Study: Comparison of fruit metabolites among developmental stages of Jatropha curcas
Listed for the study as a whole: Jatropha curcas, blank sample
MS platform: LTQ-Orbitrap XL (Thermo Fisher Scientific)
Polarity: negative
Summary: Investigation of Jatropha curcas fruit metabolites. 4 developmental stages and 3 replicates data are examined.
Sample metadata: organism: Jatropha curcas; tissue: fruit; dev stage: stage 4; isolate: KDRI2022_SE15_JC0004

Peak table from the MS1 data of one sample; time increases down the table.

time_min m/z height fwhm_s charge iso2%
12.19 336.129 1.6e5 11 - -
12.19 471.134 1.5e5 9 - -
12.19 394.045 1.4e5 14 - -
12.19 295.066 1.3e5 20 - -
12.19 576.155 1.3e5 11 - -
12.19 955.275 1.2e5 20 - -
12.19 396.042 1.0e5 12 - -
12.19 807.239 1.0e5 35 1 -
12.19 172.061 9.6e4 81 - -
12.19 128.071 8.9e4 11 - -
12.22 204.087 4.0e5 12 - -
12.22 729.398 8.9e4 16 - -
12.22 198.965 8.4e4 9 - -
12.22 234.098 7.7e4 16 - -
12.25 858.236 6.8e5 14 2 -
12.25 711.189 4.8e5 18 2 -
12.25 192.052 2.9e5 9 - -
12.25 1423.385 1.4e5 9 - -
12.25 1172.329 9.2e4 18 - -
12.25 553.195 8.9e4 9 - -
12.28 645.186 1.2e5 30 - -
12.28 249.061 1.0e5 12 - -
12.28 541.161 8.0e4 9 - -
12.28 313.113 7.7e4 12 - -
12.30 482.159 2.2e5 9 - -
12.30 945.329 1.5e5 20 1 -
12.30 353.019 1.2e5 9 - -
12.30 970.294 1.1e5 14 - -
12.33 647.202 6.8e5 18 1 7
12.33 336.969 2.9e5 20 1 -
12.33 237.007 1.3e5 18 - -
12.33 889.244 1.1e5 14 - -
12.33 823.233 1.0e5 18 1 -
12.33 1246.345 9.7e4 12 2 -
12.33 1033.278 8.3e4 12 2 -
12.33 385.170 7.5e4 9 - -
12.36 367.124 2.7e5 11 - -
12.36 852.245 1.0e5 12 - -
12.36 777.210 9.4e4 12 2 -
12.36 956.279 8.1e4 16 - -
12.36 941.296 7.7e4 18 - -
12.39 615.197 3.5e5 7 - -
12.39 205.035 2.9e5 18 - -
12.39 242.066 2.4e5 20 - -
12.39 302.065 2.0e5 7 - -
12.39 382.099 2.0e5 7 - -
12.39 486.057 1.5e5 7 - -
12.39 1172.829 1.3e5 20 1 -
12.39 134.047 1.2e5 9 - -
12.39 469.066 1.0e5 9 - -
12.39 1173.331 7.7e4 25 - -
12.42 287.090 5.7e5 9 1 34
12.42 471.082 5.1e5 9 1 57
12.42 1304.370 3.1e5 9 1 18
12.42 969.291 2.5e5 16 - -
12.42 1304.871 2.5e5 16 1 -
12.42 598.206 1.4e5 11 - -
12.42 285.074 1.2e5 9 - -
12.42 314.109 8.4e4 9 - -
12.45 661.181 3.6e5 14 1 -
12.45 1378.387 2.5e5 9 2 -
12.45 413.165 1.9e5 9 - -
12.45 835.233 1.8e5 12 2 -
12.45 474.160 1.7e5 9 - -
12.45 391.124 1.4e5 16 - -
12.45 341.108 1.1e5 21 - -
12.45 137.035 9.8e4 9 - -
12.51 1165.320 3.4e5 7 2 -
12.51 909.252 2.7e5 7 2 -
12.51 339.129 2.0e5 14 - -
12.51 233.066 1.8e5 16 - -
12.51 1312.367 1.6e5 7 2 -
12.54 510.154 3.4e5 22 1 -
12.54 843.231 3.1e5 7 2 -
12.54 202.072 2.8e5 16 - -
12.54 268.046 1.9e5 12 - -
12.54 1101.333 1.1e5 10 1 -
12.54 189.088 9.7e4 14 - -
12.54 442.009 9.5e4 12 - -
12.54 983.270 9.2e4 18 - -
12.54 658.227 8.1e4 12 1 -
12.54 493.131 7.5e4 10 - -
12.54 364.124 7.5e4 10 - -
12.57 162.049 3.3e5 19 1 -
12.57 571.149 2.4e5 14 1 -
12.57 178.037 1.6e5 10 - -
12.57 619.207 1.6e5 10 - -
12.57 384.093 1.5e5 10 - -
12.57 381.014 1.4e5 19 - -
12.57 806.263 1.4e5 10 1 -
12.57 471.171 1.2e5 7 - -
12.57 383.011 1.1e5 21 - -
12.57 680.202 1.0e5 12 - -
12.57 160.040 7.6e4 12 - -
12.57 915.317 7.3e4 9 - -
12.60 554.113 6.7e5 9 1 -
12.60 641.192 2.7e5 10 1 -
12.60 521.161 7.4e4 7 - -
12.63 421.134 5.3e5 14 1 -
12.66 857.748 2.4e5 10 - -
12.66 534.145 1.9e5 10 - -
12.66 490.141 1.4e5 10 - -
12.66 230.012 1.3e5 8 - -
12.66 858.249 1.2e5 10 - -
12.66 707.202 1.2e5 7 - -
12.66 331.056 1.1e5 12 - -
12.66 458.989 8.0e4 10 - -
12.68 931.264 3.1e5 8 2 -
12.68 328.089 3.0e5 10 - -
12.68 562.085 1.1e5 12 - -
12.68 415.027 9.6e4 14 - -
12.68 331.053 9.5e4 14 - -
12.68 485.150 8.0e4 12 - -
12.68 519.134 8.0e4 7 - -
12.71 465.087 4.7e5 14 1 -
12.71 394.062 3.8e5 14 1 -
12.71 282.084 2.8e5 10 - -
12.71 614.157 2.3e5 8 1 -
12.71 699.116 1.3e5 12 - -
12.71 325.107 1.3e5 12 - -
12.71 331.077 1.2e5 12 - -
12.71 271.045 1.1e5 14 - -
12.71 357.082 1.0e5 14 - -
12.71 331.080 9.7e4 14 - -
12.71 479.103 8.2e4 10 - -
12.71 444.136 8.0e4 10 - -
12.71 701.095 7.9e4 7 - -
12.74 147.030 6.1e5 12 - -
12.74 421.061 4.5e5 15 1 -
12.74 169.014 3.0e5 15 - -
12.74 479.139 2.6e5 8 - -
12.74 537.108 1.7e5 10 - -
12.74 151.003 1.6e5 15 - -
12.74 429.033 1.5e5 12 - -
12.74 523.092 1.4e5 10 - -
12.74 1161.392 1.3e5 12 1 -
12.74 399.150 1.3e5 8 - -
12.74 555.029 1.2e5 14 - -
12.74 549.144 9.3e4 14 - -
12.74 399.053 8.8e4 14 - -
12.74 1012.249 8.6e4 10 - -
12.74 445.059 8.2e4 10 - -
12.74 945.460 7.8e4 14 1 -
12.77 597.166 6.1e5 8 1 -
12.77 147.066 4.4e5 15 - -
12.77 471.134 1.8e5 14 - -
12.77 809.255 9.6e4 12 - -
12.77 533.149 7.8e4 19 - -
12.80 865.244 2.8e5 8 2 -
12.80 718.197 1.6e5 9 2 -
12.80 505.082 1.3e5 10 - -
12.82 515.160 1.5e5 12 - -
12.82 173.009 1.5e5 16 - -
12.82 330.082 1.2e5 9 - -
12.82 205.071 7.8e4 9 - -
12.85 614.201 6.6e5 9 1 -
12.85 311.098 4.2e5 9 1 -
12.85 381.129 4.1e5 9 1 -
12.85 301.069 2.7e5 9 - -
12.85 485.061 2.7e5 9 1 68
12.85 531.192 2.7e5 7 - -
12.85 346.114 1.3e5 12 - -
12.85 445.155 1.2e5 9 - -
12.88 325.113 4.6e5 9 - -
12.88 857.247 3.2e5 11 2 -
12.88 517.212 1.7e5 14 - -
12.91 1172.327 1.1e5 7 - -
12.91 1311.880 1.0e5 16 - -
12.94 298.122 5.4e5 9 1 -
12.94 471.082 4.5e5 11 1 66
12.94 287.090 4.3e5 11 - -
12.94 205.035 2.8e5 21 - -
12.94 405.139 2.3e5 11 - -
12.94 314.109 1.6e5 7 - -
12.94 289.087 1.5e5 11 - -
12.94 341.108 8.7e4 11 - -
12.94 495.170 8.0e4 19 - -
12.97 507.134 4.8e5 12 1 -
12.97 427.144 1.0e5 29 - -
13.00 186.077 2.8e5 14 - -
13.00 369.129 2.3e5 14 - -
13.00 1136.658 8.6e4 12 - -
13.00 649.364 8.3e4 28 - -
13.00 438.096 7.6e4 26 - -
13.03 479.090 1.2e5 11 - -
13.06 128.959 1.7e5 81 - -
13.06 333.118 1.5e5 11 - -
13.06 232.082 1.1e5 11 - -
13.06 199.025 8.4e4 49 - -
13.09 309.112 6.1e5 11 1 -
13.09 175.024 3.6e5 14 - -
13.09 159.030 1.0e5 23 - -
13.09 779.243 8.7e4 11 - -
13.09 699.216 7.4e4 28 - -
13.12 1319.647 2.0e5 138 - -
13.12 329.087 1.1e5 12 - -
13.15 493.118 3.4e5 11 1 -
13.15 644.211 2.7e5 11 1 -
13.15 147.066 2.2e5 12 - -
13.15 591.212 1.4e5 9 - -
13.15 237.043 1.1e5 16 - -
13.15 658.226 8.9e4 9 - -
13.15 724.236 8.0e4 11 - -
13.15 515.071 8.0e4 7 - -
13.15 646.197 7.6e4 7 - -
13.18 421.134 5.3e5 11 1 -
13.18 575.217 1.7e5 7 - -
13.18 144.045 1.3e5 12 - -
13.18 626.200 1.2e5 9 - -
13.18 605.228 8.2e4 9 - -
13.21 315.084 6.6e5 7 1 28
13.21 429.160 5.9e5 9 1 -
13.21 499.076 5.6e5 7 1 58
13.21 323.097 3.3e5 11 - -
13.21 277.092 2.5e5 9 - -
13.21 342.103 2.3e5 9 - -
13.21 630.202 1.5e5 5 - -
13.21 183.030 1.1e5 14 - -
13.21 213.051 9.2e4 9 - -
13.21 732.263 8.4e4 9 - -
13.24 117.056 1.9e5 9 - -
13.24 204.087 1.3e5 9 - -
13.24 369.103 9.9e4 7 - -
13.24 157.062 9.6e4 10 - -
13.24 383.155 9.0e4 7 - -
13.24 464.139 8.6e4 10 - -
13.27 385.044 3.1e5 7 - -
13.29 298.059 8.1e4 9 - -
13.32 1049.281 6.3e5 21 1 24
13.32 660.149 3.4e5 16 2 -
13.32 371.097 2.9e5 12 1 -
13.32 512.961 2.4e5 16 1 -
13.32 770.130 1.6e5 12 2 -
13.32 337.077 1.5e5 16 - -
13.32 335.018 1.1e5 12 - -
13.32 320.958 1.1e5 12 - -
13.32 291.071 1.0e5 14 - -
13.35 321.118 9.7e4 9 - -
13.38 795.328 1.9e5 16 2 -
13.38 159.066 1.7e5 10 - -
13.41 536.037 4.3e5 16 - -
13.41 528.935 3.4e5 16 1 -
13.41 246.486 1.5e5 14 - -
13.41 552.183 1.2e5 16 - -
13.41 170.017 1.0e5 14 - -
13.41 235.118 7.4e4 7 - -
13.47 205.071 1.8e5 7 - -
13.47 405.139 1.3e5 12 - -
13.50 182.046 2.5e5 9 - -
13.50 206.032 1.9e5 11 - -
13.50 499.165 1.6e5 9 - -
13.50 377.108 1.1e5 9 - -
13.50 1135.654 1.1e5 51 - -
13.50 337.113 9.5e4 11 - -
13.50 162.049 8.6e4 14 - -
13.53 279.108 2.5e5 9 - -
13.53 457.155 2.1e5 9 - -
13.53 478.058 1.4e5 12 - -
13.53 175.061 1.0e5 14 - -
13.55 242.066 1.3e5 12 - -
13.55 221.012 9.3e4 11 - -
13.55 329.087 8.5e4 9 - -
13.58 404.074 3.0e5 12 1 27
13.58 331.103 1.5e5 9 - -
13.58 216.087 1.1e5 12 - -
13.58 573.138 8.4e4 7 - -
13.61 717.206 6.6e5 12 1 6
13.61 204.033 5.4e5 12 - -
13.61 737.203 3.9e5 10 1 -
13.61 588.066 3.3e5 12 1 66
13.61 301.092 2.8e5 9 - -
13.61 431.093 9.3e4 12 - -
13.64 344.098 2.6e5 14 - -
13.64 419.118 2.3e5 9 - -
13.64 206.045 1.3e5 12 - -
13.64 379.033 1.1e5 9 - -
13.64 386.120 1.0e5 7 - -
13.64 548.160 1.0e5 9 1 -
13.64 458.093 8.1e4 12 - -
13.64 345.093 7.8e4 7 - -
13.67 537.144 5.3e5 9 1 -
13.67 414.103 2.6e5 9 - -
13.67 364.124 1.9e5 9 - -
13.67 147.066 1.1e5 12 - -
13.67 452.059 8.4e4 12 - -
13.73 293.087 3.9e5 11 - -
13.73 391.124 3.5e5 12 1 -
13.73 642.196 1.1e5 9 1 -
13.76 330.082 1.3e5 9 - -
13.76 409.043 7.8e4 12 - -
13.76 163.957 7.6e4 42 - -
13.79 331.066 6.8e5 11 1 -
13.79 489.000 5.1e5 12 1 -
13.79 401.108 4.4e5 11 1 -
13.79 384.078 3.7e5 44 1 -
13.79 371.097 3.5e5 11 1 -
13.79 528.164 3.2e5 77 - -
13.79 243.997 2.2e5 9 - -
13.79 205.035 1.6e5 12 - -
13.79 142.051 1.5e5 12 - -
13.79 330.119 1.4e5 7 - -
13.79 445.192 9.7e4 7 - -
13.79 348.129 8.7e4 7 - -
13.79 504.995 8.4e4 14 - -
13.82 289.056 1.3e5 11 - -
13.82 411.097 1.3e5 45 - -
13.82 680.174 8.9e4 9 - -
13.82 432.063 8.5e4 39 - -
13.82 487.165 7.9e4 11 - -
13.85 493.118 2.6e5 11 - -
13.85 217.071 1.2e5 14 - -
13.85 650.201 1.1e5 11 - -
13.85 337.069 1.0e5 9 - -
13.85 521.061 8.0e4 9 - -
13.85 199.025 8.0e4 40 - -
13.91 335.098 2.0e5 7 - -
13.91 499.165 1.5e5 12 - -
13.91 268.961 1.0e5 32 - -
13.93 367.124 3.3e5 9 - -
13.93 279.108 1.8e5 7 - -
13.93 389.108 1.8e5 9 - -
13.96 426.161 6.4e5 11 1 -
13.96 479.139 4.3e5 9 1 -
13.96 453.124 2.1e5 11 - -
13.96 729.264 1.4e5 9 1 -
13.96 416.132 1.3e5 18 - -
13.96 421.134 1.2e5 9 - -
13.96 499.129 1.1e5 9 - -
13.96 600.124 7.4e4 9 - -
13.99 311.134 1.4e5 11 - -
13.99 1011.302 1.1e5 9 - -
13.99 218.103 1.1e5 14 - -
13.99 201.076 9.0e4 9 - -
13.99 513.144 8.4e4 11 - -
13.99 444.089 7.6e4 12 - -
14.02 357.082 1.4e5 9 - -
14.05 672.242 2.8e5 9 - -
14.05 491.139 1.9e5 7 - -
14.05 543.103 1.1e5 7 - -
14.08 279.027 4.9e5 12 1 24
14.08 1343.736 1.2e5 11 - -
14.08 359.110 9.1e4 7 - -
14.11 289.056 5.3e5 14 - -
14.11 423.113 3.8e5 12 - -
14.11 306.046 2.2e5 12 - -
14.11 333.046 1.9e5 12 - -
14.11 377.072 7.9e4 9 - -
14.11 341.018 7.8e4 12 - -
14.14 215.056 3.7e5 9 - -
14.14 111.045 3.3e5 11 - -
14.14 1073.376 2.8e5 12 1 16
14.14 441.160 2.7e5 12 1 -
14.14 459.113 2.6e5 9 1 -
14.14 525.063 1.9e5 11 - -
14.14 857.445 1.8e5 12 1 -
14.14 509.089 1.7e5 9 - -
14.14 155.035 1.7e5 12 - -
14.14 379.043 1.2e5 12 - -
14.14 474.160 1.1e5 7 - -
14.14 341.084 8.7e4 7 - -
14.14 281.006 8.4e4 12 - -
14.14 137.024 8.1e4 11 - -
14.14 467.013 7.6e4 12 - -
14.14 697.181 7.6e4 7 - -
14.17 692.175 3.0e5 12 1 -
14.17 624.213 2.5e5 9 1 -
14.17 563.035 1.5e5 9 1 63
14.17 243.055 1.4e5 11 - -
14.17 685.218 1.3e5 7 - -
14.17 389.072 1.0e5 9 - -
14.17 687.139 9.8e4 7 - -
14.17 327.012 8.8e4 14 - -
14.17 1344.740 8.1e4 11 - -
14.17 265.032 7.5e4 11 - -
14.20 380.155 1.0e5 11 - -
14.20 483.077 9.2e4 11 - -
14.20 204.087 8.8e4 9 - -
14.23 413.071 5.2e5 9 1 -
14.23 444.113 1.3e5 12 - -
14.23 545.150 8.5e4 7 - -
14.26 244.082 2.6e5 11 - -
14.26 513.123 2.2e5 7 - -
14.26 301.092 1.6e5 9 - -
14.26 401.108 1.5e5 11 - -
14.26 650.200 1.3e5 9 - -
14.26 479.139 1.1e5 16 - -
14.29 481.097 2.9e5 17 - -
14.29 390.980 2.5e5 9 - -
14.29 339.035 2.2e5 9 - -
14.29 204.991 2.0e5 9 - -
14.29 337.069 7.7e4 7 - -
14.32 411.149 4.3e5 9 1 -
14.32 388.983 4.1e5 9 - -
14.32 371.097 4.0e5 10 1 -
14.32 411.140 2.6e5 9 - -
14.32 359.124 2.2e5 7 - -
14.32 889.244 1.9e5 11 1 -
14.32 291.071 1.5e5 9 - -
14.32 232.009 1.5e5 9 - -
14.32 206.988 8.2e4 7 - -
